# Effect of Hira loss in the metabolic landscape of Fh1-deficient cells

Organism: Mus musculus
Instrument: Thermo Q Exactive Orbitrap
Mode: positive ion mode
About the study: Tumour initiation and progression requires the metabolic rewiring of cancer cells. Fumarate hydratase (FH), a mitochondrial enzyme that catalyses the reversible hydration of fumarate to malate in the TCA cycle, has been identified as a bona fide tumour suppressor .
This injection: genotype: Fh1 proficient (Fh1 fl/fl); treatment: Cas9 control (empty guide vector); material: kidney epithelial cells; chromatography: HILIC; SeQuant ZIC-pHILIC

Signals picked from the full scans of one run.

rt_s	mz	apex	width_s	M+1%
510	143.081	4.1e6	5	-
511	102.055	4.1e6	3	-
511	74.060	3.7e6	5	-
514	234.077	4.7e7	38	7
515	112.087	9.2e6	22	-
515	83.060	6.7e6	10	-
515	95.060	5.1e6	35	8
515	250.051	4.4e6	39	-
515	212.084	3.6e6	74	-
515	212.103	3.1e6	73	-
516	194.084	1.0e7	73	10
516	104.070	1.0e7	25	-
517	212.095	5.1e8	75	8
517	102.055	2.4e7	6	5
519	120.065	2.5e8	14	4
519	212.087	2.8e6	75	-
521	102.055	2.6e7	7	-
521	74.060	1.6e7	13	4
522	331.152	2.9e6	16	-
525	491.179	5.3e6	20	-
526	280.091	2.4e7	21	10
526	112.087	8.0e6	13	-
530	74.060	7.9e6	7	-
530	126.022	3.5e6	3	-
531	101.071	1.4e7	14	-
533	90.055	3.5e6	3	-
534	112.087	8.1e6	13	-
534	83.060	7.6e6	39	-
534	349.117	3.5e6	10	14
536	446.158	6.9e6	29	-
537	90.055	3.7e7	6	-
537	132.066	3.1e7	9	6
539	126.022	1.2e8	11	2
539	133.074	9.2e6	5	-
539	167.048	6.3e6	10	-
540	90.055	7.5e7	8	-
540	251.036	8.0e6	9	8
541	104.107	3.5e6	16	-
542	132.077	1.8e9	13	4
542	215.069	4.8e6	8	-
544	343.164	2.3e7	13	13
544	114.066	6.0e6	15	-
545	133.074	1.8e7	13	5
545	263.146	1.3e7	9	12
546	90.055	1.4e8	13	3
546	132.081	1.3e7	11	-
546	132.072	1.3e7	9	-
546	132.083	4.0e6	15	-
548	389.179	5.6e7	13	13
549	646.281	4.7e6	8	19
549	258.088	3.1e6	17	-
549	133.083	2.7e6	15	-
550	258.099	1.4e7	12	-
550	132.072	8.0e6	9	-
552	259.107	8.2e6	15	-
552	261.604	6.5e6	14	-
552	184.073	6.3e6	14	-
553	258.110	2.5e9	20	9
553	515.213	6.7e7	12	19
553	262.102	3.0e7	12	19
553	284.106	2.3e7	17	10
553	283.110	6.0e6	15	-
553	523.198	4.2e6	10	21
554	104.107	8.1e6	14	-
555	129.066	1.7e7	6	-
556	362.083	2.6e7	16	11
556	258.096	1.6e7	18	-
556	101.071	1.1e7	6	-
556	361.087	7.9e6	15	-
556	258.128	6.5e6	18	-
556	124.999	6.4e6	18	-
556	336.087	3.7e6	13	-
557	469.197	1.9e7	16	17
557	537.194	6.5e6	10	24
559	280.092	1.1e7	17	8
560	110.027	6.3e6	5	-
560	491.179	3.6e6	7	22
561	90.055	2.2e7	10	-
561	112.087	6.8e6	8	-
566	110.027	2.4e7	8	2
566	112.087	1.2e7	13	-
566	83.060	8.3e6	7	-
566	95.060	7.7e6	12	-
566	321.114	3.3e6	9	9
566	79.021	3.0e6	53	-
567	156.077	1.1e8	21	7
567	120.065	6.8e6	23	-
568	367.164	1.3e7	17	13
568	290.134	9.3e6	10	13
568	212.084	3.5e6	42	-
570	110.071	7.4e6	21	-
570	143.081	4.2e6	108	7
571	104.070	1.5e7	19	-
571	315.158	4.5e6	16	-
571	349.117	3.3e6	21	-
572	120.065	4.5e6	7	-
579	147.069	3.3e6	15	-
581	258.110	1.3e8	5	8
581	132.077	5.0e7	5	-
581	469.197	3.6e6	5	-
